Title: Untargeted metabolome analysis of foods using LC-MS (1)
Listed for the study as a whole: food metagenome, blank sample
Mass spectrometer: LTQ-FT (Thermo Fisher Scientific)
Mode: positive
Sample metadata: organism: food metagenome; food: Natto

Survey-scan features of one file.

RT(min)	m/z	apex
29.47	897.467	8.3e5
29.47	403.219	5.4e5
29.47	613.392	5.0e5
29.47	521.282	3.8e5
29.47	535.214	3.5e5
29.47	449.238	2.7e5
29.47	563.829	2.2e5
29.47	722.349	1.8e5
29.47	746.333	1.6e5
29.53	358.197	8.1e5
29.53	539.742	7.1e5
29.53	330.202	5.2e5
29.53	400.198	4.8e5
29.53	474.290	2.5e5
29.53	320.181	1.7e5
29.60	559.345	1.2e6
29.60	270.192	6.5e5
29.60	246.144	5.6e5
29.60	401.239	4.0e5
29.60	799.435	3.4e5
29.60	410.192	3.1e5
29.60	750.202	2.4e5
29.60	333.155	2.3e5
29.60	304.186	2.0e5
29.60	733.364	1.9e5
29.67	268.657	7.5e5
29.67	229.154	7.0e5
29.67	424.171	5.6e5
29.67	461.260	2.7e5
29.67	1120.611	2.5e5
29.67	382.160	2.2e5
29.67	1127.627	2.0e5
29.67	520.712	1.7e5
29.73	617.277	8.6e5
29.73	804.384	4.7e5
29.73	642.338	3.0e5
29.73	910.449	2.2e5
29.73	274.176	1.9e5
29.73	694.361	1.8e5
29.73	483.071	1.6e5
29.73	592.238	1.5e5
29.80	375.187	8.8e5
29.80	872.397	8.7e5
29.80	317.182	4.5e5
29.80	1154.610	4.2e5
29.80	803.348	3.2e5
29.80	591.268	2.7e5
29.80	376.186	1.9e5
29.87	538.250	9.4e5
29.87	389.186	8.9e5
29.87	516.267	8.5e5
29.87	483.237	5.5e5
29.87	405.198	5.1e5
29.87	560.308	2.7e5
29.87	967.412	2.6e5
29.87	318.200	2.3e5
29.87	800.438	1.8e5
29.87	561.295	1.8e5
29.94	666.308	9.0e5
29.94	423.224	7.8e5
29.94	300.191	5.5e5
29.94	843.089	3.6e5
29.94	401.203	3.0e5
29.94	586.285	2.5e5
29.94	280.130	2.1e5
29.94	468.210	1.9e5
30.00	432.245	1.1e6
30.00	495.257	9.4e5
30.00	435.710	3.5e5
30.00	566.777	3.2e5
30.00	586.279	2.8e5
30.00	517.714	2.5e5
30.00	306.145	2.4e5
30.00	686.371	2.2e5
30.00	747.086	2.2e5
30.00	573.286	2.1e5
30.07	395.192	7.8e5
30.07	273.139	7.3e5
30.07	405.233	6.4e5
30.07	403.255	4.2e5
30.07	290.170	3.2e5
30.07	503.245	2.7e5
30.13	644.280	4.0e5
30.13	442.264	3.0e5
30.13	361.170	1.8e5
30.20	715.325	8.0e5
30.20	466.217	6.8e5
30.20	1026.548	6.1e5
30.20	480.245	4.8e5
30.20	557.296	3.8e5
30.20	346.197	3.1e5
30.20	304.150	3.0e5
30.20	772.431	2.4e5
30.20	612.643	2.4e5
30.20	705.358	2.3e5
30.20	821.416	2.0e5
30.20	632.349	1.6e5
30.27	762.362	3.7e5
30.27	361.207	3.7e5
30.27	362.191	3.1e5
30.27	386.228	2.9e5
30.27	591.258	2.8e5
30.27	480.487	1.6e5
30.34	890.421	8.3e5
30.34	723.838	8.3e5
30.34	331.197	5.8e5
30.34	389.239	4.3e5
30.34	323.171	3.9e5
30.34	561.286	3.6e5
30.34	387.224	2.6e5
30.40	263.142	8.0e5
30.40	472.240	4.1e5
30.40	663.341	1.9e5
30.40	351.165	1.8e5
30.40	482.100	1.5e5
30.47	486.257	8.7e5
30.47	631.340	6.9e5
30.47	316.174	5.2e5
30.47	385.710	4.8e5
30.47	666.854	4.5e5
30.47	479.249	3.7e5
30.47	962.238	2.9e5
30.47	1122.343	1.6e5
30.47	488.274	1.5e5
30.47	671.953	1.4e5
30.53	332.217	1.2e6
30.53	223.108	1.1e6
30.53	750.379	5.1e5
30.53	375.694	2.5e5
30.53	647.310	2.3e5
30.53	352.133	2.0e5
30.53	266.131	2.0e5
30.53	632.335	1.8e5
30.60	360.213	8.4e5
30.60	491.782	4.0e5
30.60	959.673	3.0e5
30.60	513.306	2.8e5
30.60	673.216	2.1e5
30.67	294.144	1.3e6
30.67	763.323	5.2e5
30.67	783.395	3.8e5
30.67	364.223	3.7e5
30.67	373.209	2.4e5
30.73	288.191	8.1e5
30.73	407.192	6.9e5
30.73	467.238	4.2e5
30.73	522.293	3.3e5
30.73	675.326	3.1e5
30.73	261.649	3.0e5
30.73	838.438	2.4e5
30.73	694.367	1.8e5
30.73	568.254	1.7e5
30.80	390.698	8.7e5
30.80	587.819	3.8e5
30.80	898.482	3.8e5
30.80	532.370	3.5e5
30.80	568.264	2.8e5
30.86	553.334	1.0e6
30.86	338.171	9.2e5
30.86	415.257	2.1e5
30.86	670.336	2.0e5
30.93	465.256	9.0e5
30.93	850.414	8.2e5
30.93	376.173	5.8e5
30.93	639.298	2.6e5
30.99	359.229	8.7e5
30.99	627.407	4.4e5
30.99	628.324	2.1e5
31.06	928.474	1.1e6
31.06	593.291	8.5e5
31.06	966.456	8.3e5
31.06	460.275	7.1e5
31.06	613.831	4.9e5
31.06	843.091	3.6e5
31.06	400.262	3.2e5
31.06	777.338	3.2e5
31.06	554.337	3.2e5
31.06	488.269	2.4e5
31.06	451.219	2.3e5
31.06	267.133	2.2e5
31.06	1029.445	2.1e5
31.06	405.192	1.4e5
31.06	576.287	1.4e5
31.13	461.259	1.3e6
31.13	672.317	8.0e5
31.13	615.297	6.9e5
31.13	482.189	5.5e5
31.13	490.231	5.1e5
31.13	459.317	4.1e5
31.13	1127.603	2.4e5
31.13	1122.366	2.2e5
31.13	460.378	2.1e5
31.13	891.397	1.9e5
31.19	510.220	1.0e6
31.19	431.250	7.5e5
31.19	821.416	6.4e5
31.19	520.291	6.2e5
31.19	237.123	4.7e5
31.19	316.185	2.2e5
31.19	261.144	2.0e5
31.19	735.351	1.9e5
31.26	461.333	1.2e6
31.26	557.293	1.0e6
31.26	374.229	7.4e5
31.26	351.166	7.2e5
31.26	564.289	3.5e5
31.26	854.414	2.6e5
31.26	674.482	2.5e5
31.32	417.234	1.2e6
31.32	411.187	1.2e6
31.32	314.207	8.2e5
31.32	274.176	6.6e5
31.32	629.428	3.1e5
31.32	1053.455	1.8e5
31.39	505.277	1.2e6
31.39	590.278	1.2e6
31.39	449.238	1.1e6
31.39	280.129	9.6e5
31.39	798.349	5.7e5
31.39	310.163	3.2e5
31.39	712.466	2.3e5
31.45	693.356	1.2e6
31.45	362.192	1.0e6
31.45	304.186	7.6e5
31.45	619.321	7.2e5
31.45	333.184	4.3e5
31.45	433.267	2.8e5
31.45	503.252	2.5e5
31.45	328.721	2.0e5
31.52	373.244	1.1e6
31.52	456.282	9.4e5
31.52	476.279	6.1e5
31.52	318.202	5.6e5
31.52	536.286	5.6e5
31.52	524.239	5.4e5
31.52	743.878	3.5e5
31.52	373.209	3.2e5
31.52	890.444	2.7e5
31.58	566.243	6.5e5
31.58	375.187	5.4e5
31.58	380.183	5.2e5
31.58	1120.605	3.4e5
31.64	799.431	1.2e6
31.71	493.304	6.5e5
31.71	561.193	3.4e5
31.71	924.382	3.1e5
31.71	715.356	2.5e5
31.71	289.177	2.0e5
31.71	387.227	1.5e5
31.77	532.298	7.7e5
31.77	346.197	7.4e5
31.77	656.361	4.8e5
31.77	563.332	3.3e5
31.84	346.233	1.2e6
31.84	480.752	1.1e6
31.84	385.709	9.4e5
31.84	640.365	5.7e5
31.84	344.182	5.6e5
31.84	833.416	5.4e5
31.84	633.418	5.1e5
31.84	257.646	3.6e5
31.84	547.261	3.0e5
31.84	410.193	3.0e5
31.84	791.379	2.7e5
31.84	261.145	2.4e5
31.84	911.446	2.4e5
31.90	332.181	1.3e6
31.90	662.336	6.9e5
31.90	332.218	6.1e5
31.90	909.445	3.7e5
31.90	318.166	3.5e5
31.90	517.716	2.9e5
31.90	1381.065	2.2e5
31.90	482.195	2.1e5
31.96	367.676	3.2e5
31.96	382.161	2.9e5
31.96	360.214	2.7e5
31.96	513.759	1.9e5
32.03	961.502	1.9e5
32.03	562.071	1.8e5
32.03	518.835	1.7e5
32.09	472.240	1.0e6
32.09	743.875	1.0e6
32.09	731.343	5.4e5
32.09	566.245	4.1e5
32.09	562.949	4.0e5
32.09	457.266	3.7e5
32.09	1124.099	3.6e5
32.09	756.373	3.1e5
32.09	287.180	1.9e5
32.09	520.465	1.6e5
32.15	531.255	1.2e6
32.15	266.131	1.2e6
32.15	496.253	8.7e5
32.15	815.417	6.5e5
32.15	431.249	6.0e5
32.15	302.207	4.0e5
32.15	359.228	2.3e5
32.15	480.492	2.2e5
32.22	419.719	8.5e5
32.22	564.270	8.4e5
32.22	1128.538	7.7e5
32.22	373.281	5.1e5
32.22	851.343	4.1e5
32.22	417.232	4.0e5
32.22	407.192	3.2e5
32.22	483.070	2.3e5
32.22	674.822	2.1e5
32.22	488.278	2.0e5
32.22	482.098	1.9e5
32.22	583.308	1.6e5
32.28	429.271	1.2e6
32.28	316.185	1.1e6
32.28	431.214	7.5e5
32.28	427.705	6.7e5
32.28	575.303	6.1e5
32.28	706.343	4.6e5
32.28	357.213	3.4e5
32.28	561.193	3.2e5
32.35	999.500	1.2e6
32.35	698.442	1.0e6
32.35	423.187	9.2e5
32.35	496.917	4.8e5
32.35	531.315	4.6e5
32.35	346.182	2.8e5
32.35	585.332	1.3e5
32.41	744.369	9.7e5
32.41	838.429	8.1e5
32.41	964.820	4.1e5
32.41	747.080	3.5e5
32.41	563.831	3.2e5
32.41	514.226	2.7e5
32.41	1054.443	2.4e5
32.41	530.282	1.9e5
32.41	518.469	1.6e5
32.48	442.267	6.8e5
32.48	669.393	6.6e5
32.48	1239.540	6.0e5
32.48	1053.457	5.1e5
32.48	673.314	5.0e5
32.48	743.360	3.8e5
32.48	415.255	2.7e5
32.48	403.219	2.4e5
32.55	615.298	1.3e6
32.55	368.684	9.4e5
32.55	314.207	9.0e5
32.55	378.202	8.7e5
32.55	539.318	5.9e5
32.55	328.720	5.9e5
32.55	572.321	3.0e5
32.55	712.461	2.7e5
32.55	560.320	2.4e5
32.55	526.266	1.7e5
32.62	959.670	4.4e5
32.62	750.199	4.1e5
32.62	680.283	4.1e5
32.62	1163.504	3.9e5
32.62	673.218	3.6e5
32.62	671.958	3.3e5
32.62	597.313	2.9e5
32.62	923.365	2.0e5
32.68	734.343	1.0e6
32.68	962.498	3.2e5
32.68	690.437	2.4e5
32.75	854.408	9.8e5
32.75	416.250	6.4e5
32.75	401.286	6.0e5
32.75	689.444	5.6e5
32.75	524.239	5.0e5
32.75	539.759	4.8e5
32.75	444.281	4.2e5
32.75	387.225	1.9e5
32.81	263.142	1.2e6
32.81	344.181	7.5e5
32.81	705.437	7.4e5
32.81	1078.513	7.2e5
32.81	435.259	7.1e5
32.81	682.376	6.3e5
32.81	474.258	5.2e5
32.81	281.113	3.2e5
32.81	743.467	2.8e5
32.81	546.387	2.6e5
32.81	770.406	2.5e5
32.87	330.202	9.5e5
32.87	364.186	3.5e5
32.87	287.196	2.9e5
32.87	751.358	2.3e5
32.93	804.390	8.4e5
32.93	749.363	7.5e5
32.93	513.759	5.1e5
32.93	246.123	3.6e5
32.93	504.280	3.1e5
32.93	658.021	3.0e5
32.93	382.161	2.5e5
32.99	295.165	9.0e5
32.99	490.266	6.2e5
32.99	188.070	4.7e5
32.99	1122.356	2.5e5
32.99	601.393	1.6e5
33.04	158.117	1.0e6
